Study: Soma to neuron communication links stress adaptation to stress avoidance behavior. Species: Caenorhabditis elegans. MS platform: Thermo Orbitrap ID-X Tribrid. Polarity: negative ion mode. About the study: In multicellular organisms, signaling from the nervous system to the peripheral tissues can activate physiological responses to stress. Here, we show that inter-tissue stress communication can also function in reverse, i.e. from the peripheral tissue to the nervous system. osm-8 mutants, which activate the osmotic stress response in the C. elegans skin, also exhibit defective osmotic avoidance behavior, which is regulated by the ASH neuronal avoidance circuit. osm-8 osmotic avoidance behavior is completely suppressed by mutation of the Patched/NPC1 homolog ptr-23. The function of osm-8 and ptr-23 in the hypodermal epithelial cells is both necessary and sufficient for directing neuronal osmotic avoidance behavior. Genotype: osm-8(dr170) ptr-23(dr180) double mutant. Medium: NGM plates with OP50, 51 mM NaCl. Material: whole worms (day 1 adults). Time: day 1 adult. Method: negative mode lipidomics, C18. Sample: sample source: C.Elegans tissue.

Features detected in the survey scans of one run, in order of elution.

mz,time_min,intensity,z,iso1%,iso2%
818.6274,15.63,1.1e5,1,42,-
784.5472,15.63,7.4e4,-,-,-
864.5734,15.63,6.0e4,-,-,-
816.6116,15.63,5.7e4,-,-,-
766.5753,15.65,3.6e5,1,49,-
827.5879,15.65,1.1e5,-,-,-
772.5858,15.65,9.3e4,-,-,-
928.6248,15.65,6.4e4,-,-,-
625.5047,15.68,3.8e5,1,39,-
675.5201,15.68,1.7e5,1,57,-
297.0471,15.68,1.2e5,-,-,-
856.6429,15.68,9.6e4,-,-,-
313.0784,15.70,3.2e5,-,-,-
800.5802,15.70,1.7e5,1,73,-
571.4940,15.70,1.4e5,-,-,-
716.5101,15.70,9.8e4,-,-,-
802.5958,15.73,2.8e5,-,-,-
910.6527,15.73,1.3e5,-,-,-
624.5571,15.73,1.3e5,-,-,-
441.3219,15.73,5.6e4,-,-,-
699.5210,15.73,5.6e4,-,-,-
325.3111,15.73,5.5e4,-,-,-
477.3922,15.75,1.3e5,-,-,-
791.5552,15.75,1.2e5,-,-,-
680.5826,15.75,8.5e4,-,-,-
309.2798,15.75,5.2e4,-,-,-
345.1188,15.75,5.0e4,-,-,-
656.5849,15.78,3.3e5,1,61,-
776.5587,15.78,1.3e5,1,47,-
819.6592,15.78,1.1e5,-,-,-
314.0099,15.78,5.0e4,-,-,-
429.2489,15.80,1.3e5,-,-,-
309.1706,15.80,9.6e4,-,-,-
434.2109,15.80,8.5e4,-,-,-
455.2284,15.80,7.8e4,-,-,-
551.2708,15.80,6.1e4,-,-,-
474.2859,15.80,5.4e4,-,-,-
483.3688,15.80,5.0e4,-,-,-
563.2709,15.80,4.7e4,-,-,-
478.2378,15.80,4.6e4,-,-,-
1490.1166,15.83,3.5e5,1,93,-
1461.1087,15.83,2.1e5,-,-,-
630.5232,15.83,1.4e5,-,-,-
754.5294,15.83,1.3e5,-,-,-
778.5747,15.83,1.0e5,-,-,-
416.0218,15.83,6.1e4,-,-,-
505.2288,15.83,5.9e4,-,-,-
589.3227,15.83,5.6e4,-,-,-
589.3588,15.83,5.1e4,-,-,-
573.2915,15.83,4.9e4,-,-,-
344.1793,15.83,4.7e4,-,-,-
796.5467,15.85,1.8e5,-,-,-
702.5166,15.85,1.6e5,-,-,-
1498.1210,15.85,8.8e4,-,-,-
367.2487,15.85,7.2e4,-,-,-
591.3021,15.85,7.0e4,-,-,-
513.2702,15.85,5.8e4,-,-,-
463.3278,15.85,5.3e4,-,-,-
446.2475,15.85,5.0e4,-,-,-
782.5697,15.88,3.5e5,1,47,-
417.2126,15.88,2.8e5,-,-,-
834.5628,15.88,2.4e5,1,54,-
358.1950,15.88,6.2e4,-,-,-
545.3329,15.88,5.9e4,-,-,-
409.4047,15.88,5.7e4,-,-,-
409.2956,15.88,4.6e4,-,-,-
849.6688,15.90,1.9e5,1,51,-
954.6403,15.90,1.2e5,-,-,-
519.3174,15.90,6.8e4,-,-,-
663.5203,15.90,5.7e4,-,-,-
469.2441,15.90,5.7e4,-,-,-
445.2804,15.90,5.0e4,-,-,-
411.3112,15.93,5.7e4,-,-,-
689.5671,15.96,2.5e5,-,-,-
817.6433,15.96,1.3e5,1,52,-
662.5491,15.96,1.1e5,-,-,-
772.6329,15.96,9.9e4,-,-,-
807.6143,15.96,8.4e4,-,-,-
577.3229,15.96,5.0e4,-,-,-
376.1691,15.96,4.8e4,-,-,-
802.5957,15.98,1.7e5,-,-,-
886.6529,15.98,9.5e4,1,62,-
757.6181,15.98,9.0e4,-,-,-
429.2853,15.98,5.7e4,-,-,-
427.3425,15.98,5.4e4,-,-,-
459.1870,15.98,5.2e4,-,-,-
777.5853,16.01,2.8e5,-,-,-
758.5781,16.01,1.8e5,-,-,-
941.7061,16.01,1.3e5,-,-,-
415.2698,16.01,5.1e4,-,-,-
491.2130,16.03,4.5e4,-,-,-
680.5831,16.06,2.8e5,-,-,-
620.5616,16.06,9.9e4,-,-,-
716.6013,16.08,2.4e5,-,-,-
753.5878,16.08,9.3e4,-,-,-
680.5103,16.08,7.5e4,-,-,-
575.3435,16.08,6.9e4,-,-,-
573.3278,16.08,5.3e4,-,-,-
906.6661,16.11,4.2e5,1,63,-
830.6272,16.11,4.1e5,1,51,-
930.6879,16.11,2.4e5,-,-,-
898.6226,16.11,1.8e5,-,-,-
625.5228,16.11,1.5e5,-,-,-
713.5938,16.11,1.5e5,-,-,-
958.6817,16.11,1.3e5,-,-,-
789.6249,16.11,1.3e5,-,-,-
391.2334,16.11,6.4e4,-,-,-
481.2289,16.11,6.0e4,-,-,-
416.2369,16.11,6.0e4,-,-,-
499.3273,16.11,5.5e4,-,-,-
509.2602,16.11,5.5e4,-,-,-
483.3324,16.11,4.9e4,-,-,-
585.3284,16.13,1.7e5,-,-,-
814.5951,16.13,1.7e5,-,-,-
835.6258,16.13,9.4e4,-,-,-
431.2647,16.13,8.0e4,-,-,-
441.2491,16.13,6.7e4,-,-,-
499.2547,16.13,6.1e4,-,-,-
258.1063,16.13,5.4e4,-,-,-
563.3070,16.13,5.0e4,-,-,-
639.5203,16.16,3.9e5,1,35,-
727.5520,16.16,3.1e5,-,-,-
813.6453,16.16,2.7e5,1,57,-
922.6530,16.16,1.9e5,1,79,-
943.6702,16.16,1.6e5,1,57,-
538.4920,16.16,1.2e5,-,-,-
864.6435,16.16,7.5e4,-,-,-
325.2747,16.16,6.5e4,-,-,-
359.2436,16.16,6.4e4,-,-,-
561.3278,16.16,5.9e4,-,-,-
545.3327,16.16,4.9e4,-,-,-
796.5467,16.18,3.3e5,1,44,-
537.4886,16.18,1.7e5,-,-,-
836.5773,16.18,1.5e5,1,52,-
798.5620,16.21,1.5e5,-,-,-
686.5937,16.21,1.3e5,-,-,-
365.2671,16.21,8.8e4,-,-,-
654.4947,16.21,6.9e4,-,-,-
387.2749,16.21,6.2e4,-,-,-
261.1706,16.21,5.5e4,-,-,-
323.1499,16.21,5.2e4,-,-,-
782.5697,16.23,3.0e5,1,47,-
677.4910,16.23,2.1e5,-,-,-
763.5510,16.23,1.9e5,1,54,-
687.5199,16.23,1.6e5,-,-,-
811.5940,16.23,1.4e5,-,-,-
898.6526,16.23,1.3e5,-,-,-
684.5205,16.23,8.6e4,-,-,-
713.5354,16.23,5.2e4,-,-,-
257.2121,16.23,5.0e4,-,-,-
466.3097,16.23,5.0e4,-,-,-
852.5723,16.26,2.2e5,1,59,-
822.5627,16.26,1.2e5,1,53,-
957.7016,16.26,9.4e4,-,-,-
537.3465,16.26,8.7e4,-,-,-
507.3540,16.26,5.5e4,-,-,-
816.6552,16.28,2.6e5,-,-,-
288.9979,16.28,1.4e5,-,-,-
949.6847,16.28,1.2e5,-,-,-
840.5728,16.28,7.2e4,-,-,-
441.3218,16.28,5.7e4,-,-,-
453.2338,16.28,5.5e4,-,-,-
371.1344,16.28,5.3e4,-,-,-
766.5746,16.31,1.8e5,1,52,-
975.6979,16.31,1.5e5,1,60,-
301.0927,16.31,5.1e4,-,-,-
491.4079,16.34,2.8e5,-,-,-
645.5579,16.34,1.2e5,-,-,-
427.2335,16.34,7.6e4,-,-,-
455.2647,16.34,4.9e4,-,-,-
1486.1585,16.36,3.1e5,1,97,39
695.5823,16.36,1.9e5,-,-,-
805.5704,16.36,1.0e5,-,-,-
418.2160,16.36,6.9e4,-,-,-
421.2440,16.36,6.6e4,-,-,-
341.1238,16.36,5.9e4,-,-,-
349.1864,16.36,5.8e4,-,-,-
315.2176,16.36,5.5e4,-,-,-
463.3277,16.36,5.3e4,-,-,-
297.0978,16.36,4.8e4,-,-,-
460.2630,16.36,4.5e4,-,-,-
1460.1426,16.39,3.7e5,1,100,48
808.5851,16.39,3.1e5,1,61,-
346.2596,16.39,1.4e5,-,-,-
289.9981,16.39,7.6e4,-,-,-
515.3222,16.39,7.0e4,-,-,-
535.3122,16.39,6.8e4,-,-,-
360.1741,16.39,6.6e4,-,-,-
409.3321,16.39,6.0e4,-,-,-
314.0099,16.39,5.7e4,-,-,-
507.2445,16.39,5.6e4,-,-,-
395.3890,16.39,4.8e4,-,-,-
474.2423,16.39,4.6e4,-,-,-
1434.1270,16.41,2.6e5,1,88,-
842.6386,16.41,2.5e5,1,58,-
759.6012,16.41,2.4e5,1,47,-
779.5544,16.41,1.2e5,-,-,-
942.6400,16.41,9.3e4,1,75,-
559.3121,16.41,5.4e4,-,-,-
487.2910,16.41,5.1e4,-,-,-
395.3164,16.41,5.0e4,-,-,-
330.1639,16.41,4.6e4,-,-,-
700.6093,16.44,2.1e5,-,-,-
845.6743,16.44,1.7e5,1,60,-
844.6065,16.44,1.2e5,-,-,-
281.1757,16.44,4.9e4,-,-,-
727.6090,16.46,4.0e5,-,-,-
585.5099,16.46,1.9e5,-,-,-
689.5357,16.46,1.7e5,-,-,-
981.7111,16.46,1.2e5,-,-,-
403.1606,16.46,5.5e4,-,-,-
828.6561,16.51,3.6e5,-,-,-
656.5834,16.51,1.5e5,-,-,-
345.1188,16.51,5.4e4,-,-,-
393.1762,16.51,4.7e4,-,-,-
671.6024,16.54,4.3e5,-,-,-
641.5472,16.54,2.1e5,-,-,-
1472.1409,16.54,1.6e5,1,91,-
792.5585,16.54,8.6e4,-,-,-
388.2055,16.54,6.7e4,-,-,-
455.3375,16.54,6.4e4,-,-,-
393.2127,16.54,6.3e4,-,-,-
603.3020,16.54,5.4e4,-,-,-
478.2375,16.54,4.8e4,-,-,-
254.2205,16.54,4.6e4,-,-,-
392.2004,16.54,4.6e4,-,-,-
702.5427,16.56,3.2e5,-,-,-
654.5677,16.56,2.2e5,-,-,-
754.6179,16.56,2.2e5,-,-,-
297.0470,16.56,1.6e5,-,-,-
1488.1377,16.56,1.6e5,1,79,-
750.5863,16.56,1.5e5,-,-,-
395.1919,16.56,1.2e5,-,-,-
758.5222,16.56,1.0e5,-,-,-
429.2857,16.56,6.6e4,-,-,-
367.1760,16.56,6.2e4,-,-,-
290.9688,16.56,4.6e4,-,-,-
1480.1081,16.59,2.5e5,1,107,47
726.6258,16.59,9.7e4,-,-,-
515.2495,16.59,8.5e4,-,-,-
499.2909,16.59,7.6e4,-,-,-
423.3840,16.59,7.5e4,-,-,-
289.0928,16.59,6.8e4,-,-,-
385.2955,16.59,6.6e4,-,-,-
411.3113,16.59,6.5e4,-,-,-
434.2109,16.59,5.7e4,-,-,-
437.2389,16.59,5.7e4,-,-,-
766.5749,16.61,4.0e5,1,55,-
473.2836,16.61,1.7e5,-,-,-
627.5207,16.61,1.2e5,-,-,-
791.5542,16.64,2.2e5,-,-,-
476.2580,16.64,7.0e4,-,-,-
462.2425,16.64,6.3e4,-,-,-
844.6544,16.67,1.8e5,-,-,-
892.5643,16.67,1.0e5,-,-,-
519.2444,16.67,7.2e4,-,-,-
280.2362,16.67,6.2e4,-,-,-
353.1602,16.67,6.1e4,-,-,-
390.1847,16.67,5.5e4,-,-,-
790.5480,16.69,2.6e5,-,-,-
686.5937,16.69,2.3e5,-,-,-
814.6406,16.69,2.1e5,1,47,-
800.6608,16.69,2.0e5,-,-,-
927.6774,16.69,1.7e5,-,-,-
716.6039,16.69,1.6e5,-,-,-
457.3168,16.69,4.5e4,-,-,-
808.5852,16.72,2.7e5,-,-,-
639.5205,16.72,2.7e5,1,38,-
626.5474,16.72,2.6e5,-,-,-
743.6398,16.72,1.9e5,-,-,-
664.5887,16.72,1.6e5,-,-,-
727.6088,16.72,7.2e4,-,-,-
840.5725,16.74,2.0e5,-,-,-
466.3103,16.74,6.2e4,-,-,-
727.5515,16.74,6.1e4,-,-,-
311.1136,16.74,5.8e4,-,-,-
521.2603,16.74,5.5e4,-,-,-
359.2437,16.74,5.5e4,-,-,-
453.2338,16.74,5.0e4,-,-,-
270.2519,16.74,4.9e4,-,-,-
907.7111,16.77,3.3e5,1,54,-
727.5725,16.77,1.5e5,-,-,-
858.6224,16.77,1.4e5,-,-,-
1373.1714,16.77,1.2e5,-,-,-
668.5105,16.77,1.1e5,-,-,-
461.2026,16.77,1.1e5,-,-,-
415.2699,16.77,8.0e4,-,-,-
741.6244,16.77,7.7e4,-,-,-
1461.1456,16.77,7.5e4,-,-,-
429.1763,16.77,7.3e4,-,-,-
431.2648,16.77,6.4e4,-,-,-
339.2537,16.77,6.1e4,-,-,-
459.2960,16.77,5.6e4,-,-,-
420.2317,16.77,4.9e4,-,-,-
330.1638,16.77,4.7e4,-,-,-
861.6409,16.79,3.8e5,1,67,-
730.5411,16.79,3.5e5,1,50,-
1490.1524,16.79,2.4e5,1,94,-
703.5517,16.79,2.3e5,-,-,-
1486.1540,16.79,2.0e5,1,82,66
887.6821,16.79,1.8e5,-,-,-
834.6220,16.79,1.8e5,-,-,-
395.3163,16.79,6.9e4,-,-,-
595.5418,16.79,6.9e4,-,-,-
519.3173,16.79,6.5e4,-,-,-
369.2279,16.79,5.9e4,-,-,-
345.1188,16.79,4.7e4,-,-,-
608.5621,16.82,2.5e5,-,-,-
773.6161,16.82,1.4e5,-,-,-
491.2859,16.82,8.0e4,-,-,-
731.5235,16.82,7.3e4,-,-,-
427.2698,16.82,6.5e4,-,-,-
403.1605,16.82,6.0e4,-,-,-
341.1238,16.82,6.0e4,-,-,-
301.0928,16.82,6.0e4,-,-,-
481.2288,16.82,5.9e4,-,-,-
397.2955,16.82,5.8e4,-,-,-
273.1707,16.82,5.6e4,-,-,-
591.3021,16.82,5.4e4,-,-,-
325.2748,16.82,4.7e4,-,-,-
300.1532,16.82,4.6e4,-,-,-
641.5177,16.84,3.3e5,-,-,-
874.6529,16.84,3.2e5,1,55,-
848.6373,16.84,2.5e5,1,48,-
793.5704,16.84,1.6e5,1,41,-
1484.1398,16.84,1.5e5,1,76,-
801.6472,16.84,1.2e5,-,-,-
299.2226,16.84,7.9e4,-,-,-
531.2445,16.84,6.8e4,-,-,-
297.2070,16.84,6.4e4,-,-,-
353.1965,16.84,6.3e4,-,-,-
355.2487,16.84,6.2e4,-,-,-
551.3070,16.84,5.8e4,-,-,-
469.3531,16.84,5.6e4,-,-,-
325.1292,16.84,5.5e4,-,-,-
411.2021,16.84,5.5e4,-,-,-
605.3177,16.84,5.1e4,-,-,-
551.2707,16.84,5.1e4,-,-,-
267.1601,16.84,4.9e4,-,-,-
515.3222,16.84,4.6e4,-,-,-
957.6871,16.87,2.7e5,1,84,-
277.1808,16.87,1.1e5,-,-,-
375.2384,16.87,7.6e4,-,-,-
413.2542,16.87,6.2e4,-,-,-
441.2491,16.87,6.0e4,-,-,-
589.3230,16.87,5.8e4,-,-,-
545.2965,16.87,5.5e4,-,-,-
315.2176,16.87,5.3e4,-,-,-
441.3219,16.87,5.2e4,-,-,-
346.1585,16.87,5.1e4,-,-,-
290.1325,16.87,4.6e4,-,-,-
434.2111,16.87,4.4e4,-,-,-
796.5853,16.89,3.0e5,1,52,-
878.6598,16.89,9.0e4,-,-,-
866.5889,16.89,8.5e4,-,-,-
894.5807,16.89,7.1e4,-,-,-
505.2290,16.89,6.6e4,-,-,-
327.1084,16.89,5.0e4,-,-,-
387.2749,16.89,5.0e4,-,-,-
559.3122,16.89,4.5e4,-,-,-
743.6065,16.92,3.0e5,1,53,-
882.6580,16.92,1.9e5,1,64,-
746.5699,16.92,1.9e5,1,40,-
271.0823,16.92,6.6e4,-,-,-
332.1431,16.92,6.0e4,-,-,-
485.2752,16.92,5.3e4,-,-,-
404.2005,16.92,4.9e4,-,-,-
893.6672,16.94,4.1e5,1,45,-
972.6958,16.94,3.7e5,1,61,-
866.6482,16.94,2.3e5,-,-,-
563.3071,16.94,5.1e4,-,-,-
369.2828,16.94,4.6e4,-,-,-
759.5354,16.97,1.6e5,-,-,-
340.2935,16.97,4.8e4,-,-,-
454.1927,16.97,4.5e4,-,-,-
822.6010,17.00,3.6e5,1,55,-
658.5545,17.00,1.5e5,-,-,-
798.5626,17.00,1.4e5,-,-,-
782.5598,17.00,1.1e5,-,-,-
989.7137,17.00,7.5e4,-,-,-
270.2518,17.00,4.4e4,-,-,-
838.5934,17.02,3.3e5,1,57,-
583.5670,17.02,3.1e5,1,42,-
682.5261,17.02,1.0e5,-,-,-
613.5047,17.02,9.8e4,-,-,-
655.5070,17.02,8.6e4,-,-,-
463.3278,17.02,6.0e4,-,-,-
757.6190,17.05,2.7e5,-,-,-
995.7266,17.05,9.4e4,1,71,-
656.5105,17.05,6.2e4,-,-,-
717.5991,17.10,1.3e5,-,-,-
861.6965,17.10,8.6e4,-,-,-
305.0230,17.10,6.7e4,-,-,-
299.0061,17.10,5.4e4,-,-,-
854.5879,17.12,3.8e5,1,47,-
708.6142,17.12,1.9e5,-,-,-
768.5908,17.12,1.1e5,-,-,-
741.5677,17.12,8.2e4,-,-,-
325.2746,17.12,5.0e4,-,-,-
875.6567,17.15,2.4e5,1,55,-
